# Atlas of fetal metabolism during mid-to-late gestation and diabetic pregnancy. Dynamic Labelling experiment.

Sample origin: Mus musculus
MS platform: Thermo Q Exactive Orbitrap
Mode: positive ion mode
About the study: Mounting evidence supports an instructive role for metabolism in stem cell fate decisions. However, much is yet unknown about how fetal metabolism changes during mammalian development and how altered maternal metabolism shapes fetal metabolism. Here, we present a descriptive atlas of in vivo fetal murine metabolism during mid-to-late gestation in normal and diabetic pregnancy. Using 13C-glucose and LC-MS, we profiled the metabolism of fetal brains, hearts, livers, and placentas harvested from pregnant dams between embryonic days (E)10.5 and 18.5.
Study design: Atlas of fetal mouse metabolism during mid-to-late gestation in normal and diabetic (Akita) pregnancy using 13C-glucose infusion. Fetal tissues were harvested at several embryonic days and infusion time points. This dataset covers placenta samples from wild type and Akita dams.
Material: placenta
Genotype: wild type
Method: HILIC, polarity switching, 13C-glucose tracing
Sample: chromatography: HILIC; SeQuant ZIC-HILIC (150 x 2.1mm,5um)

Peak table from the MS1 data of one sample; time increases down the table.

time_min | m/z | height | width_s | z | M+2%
23.70 | 178.986 | 3.6e3 | 60 | - | -
23.70 | 392.286 | 3.1e3 | 74 | - | -
23.70 | 123.044 | 2.3e3 | 27 | - | -
23.75 | 172.110 | 3.6e3 | 50 | - | -
23.75 | 271.226 | 2.6e3 | 23 | - | -
23.81 | 447.000 | 8.8e3 | 53 | - | -
23.81 | 328.295 | 3.8e3 | 33 | - | -
23.81 | 258.279 | 2.7e3 | 17 | - | -
23.87 | 413.012 | 3.9e4 | 57 | 1 | 71
23.87 | 355.367 | 5.3e3 | 87 | - | -
23.87 | 139.988 | 3.1e3 | 74 | - | -
23.87 | 146.081 | 2.5e3 | 23 | - | -
23.92 | 217.158 | 3.7e3 | 37 | - | -
23.92 | 361.145 | 3.5e3 | 20 | - | -
23.92 | 130.032 | 2.6e3 | 37 | - | -
23.98 | 449.000 | 6.2e3 | 47 | - | -
23.98 | 242.284 | 3.9e3 | 30 | - | -
23.98 | 495.933 | 3.7e3 | 130 | - | -
24.03 | 250.999 | 3.3e3 | 130 | - | -
24.03 | 123.092 | 3.3e3 | 47 | - | -
24.03 | 149.096 | 3.0e3 | 53 | - | -
24.03 | 88.040 | 2.6e3 | 27 | - | -
24.09 | 144.982 | 7.4e4 | 154 | - | -
24.09 | 282.206 | 4.8e3 | 70 | - | -
24.09 | 296.258 | 3.4e3 | 30 | - | -
24.09 | 85.065 | 2.7e3 | 37 | - | -
24.14 | 299.305 | 4.4e3 | 120 | - | -
24.14 | 335.130 | 3.9e3 | 70 | - | -
24.14 | 225.184 | 3.9e3 | 60 | - | -
24.14 | 170.064 | 3.4e3 | 204 | - | -
24.14 | 101.071 | 3.4e3 | 97 | - | -
24.14 | 504.860 | 3.0e3 | 33 | - | -
24.14 | 179.106 | 3.0e3 | 20 | - | -
24.20 | 165.091 | 3.3e3 | 170 | - | -
24.20 | 197.117 | 3.2e3 | 187 | - | -
24.20 | 253.216 | 2.9e3 | 57 | - | -
24.20 | 361.211 | 2.6e3 | 37 | - | -
24.20 | 371.315 | 2.5e3 | 17 | - | -
24.26 | 95.086 | 8.7e4 | 13 | - | -
24.26 | 227.091 | 3.1e3 | 44 | - | -
24.26 | 199.107 | 2.2e3 | 23 | - | -
24.31 | 132.077 | 3.6e3 | 100 | - | -
24.31 | 283.174 | 2.8e3 | 63 | - | -
24.31 | 137.025 | 2.6e3 | 17 | - | -
24.37 | 109.101 | 5.7e4 | 20 | - | -
24.37 | 340.320 | 3.5e3 | 17 | - | -
24.37 | 141.138 | 3.4e3 | 103 | - | -
24.37 | 194.997 | 3.3e3 | 70 | - | -
24.37 | 140.082 | 2.7e3 | 43 | - | -
24.54 | 253.179 | 3.8e3 | 167 | - | -
24.54 | 179.118 | 2.4e3 | 44 | - | -
24.59 | 112.108 | 4.7e4 | 77 | - | -
24.59 | 270.133 | 3.2e3 | 94 | - | -
24.59 | 251.200 | 3.1e3 | 97 | - | -
24.59 | 178.035 | 3.1e3 | 107 | - | -
24.59 | 81.026 | 3.1e3 | 77 | - | -
24.59 | 149.132 | 3.1e3 | 104 | - | -
24.59 | 130.032 | 3.0e3 | 20 | - | -
24.59 | 318.938 | 2.8e3 | 23 | - | -
24.59 | 162.076 | 2.8e3 | 57 | - | -
24.64 | 212.108 | 4.5e3 | 43 | - | -
24.64 | 327.336 | 4.4e3 | 97 | - | -
24.64 | 213.184 | 4.3e3 | 184 | - | -
24.64 | 155.118 | 3.0e3 | 23 | - | -
24.64 | 121.028 | 2.8e3 | 74 | - | -
24.64 | 318.169 | 2.6e3 | 107 | - | -
24.70 | 168.102 | 2.8e3 | 70 | - | -
24.76 | 255.231 | 3.2e3 | 73 | - | -
24.76 | 217.158 | 3.0e3 | 84 | - | -
24.76 | 241.216 | 3.0e3 | 117 | - | -
24.76 | 129.091 | 2.4e3 | 27 | - | -
24.76 | 208.097 | 2.2e3 | 27 | - | -
24.81 | 127.123 | 4.2e3 | 231 | - | -
24.81 | 108.045 | 3.1e3 | 53 | - | -
24.81 | 394.188 | 2.7e3 | 33 | - | -
24.81 | 88.040 | 2.5e3 | 23 | - | -
24.81 | 214.107 | 2.4e3 | 50 | - | -
24.86 | 328.201 | 3.6e3 | 57 | - | -
24.86 | 299.160 | 2.7e3 | 53 | - | -
24.92 | 212.105 | 1.4e4 | 67 | - | -
24.92 | 193.122 | 2.3e3 | 27 | - | -
24.98 | 112.099 | 5.2e3 | 137 | - | -
24.98 | 179.106 | 2.8e3 | 53 | - | -
25.03 | 95.086 | 9.6e4 | 53 | - | -
25.03 | 95.061 | 6.6e4 | 30 | - | -
25.03 | 99.044 | 4.3e3 | 254 | - | -
25.03 | 212.127 | 3.5e3 | 37 | - | -
25.15 | 112.108 | 4.1e4 | 50 | - | -
25.15 | 271.226 | 3.1e3 | 137 | - | -
25.15 | 98.072 | 2.8e3 | 80 | - | -
25.15 | 461.946 | 2.8e3 | 43 | - | -
25.20 | 224.127 | 3.1e3 | 67 | - | -
25.20 | 72.045 | 2.6e3 | 40 | - | -
25.26 | 230.247 | 3.2e4 | 23 | 1 | -
25.26 | 171.120 | 3.9e3 | 53 | - | -
25.26 | 165.991 | 3.3e3 | 77 | - | -
25.26 | 282.221 | 2.7e3 | 30 | - | -
25.26 | 278.902 | 2.6e3 | 24 | - | -
25.26 | 302.138 | 2.2e3 | 27 | - | -
25.31 | 304.299 | 6.3e3 | 27 | - | -
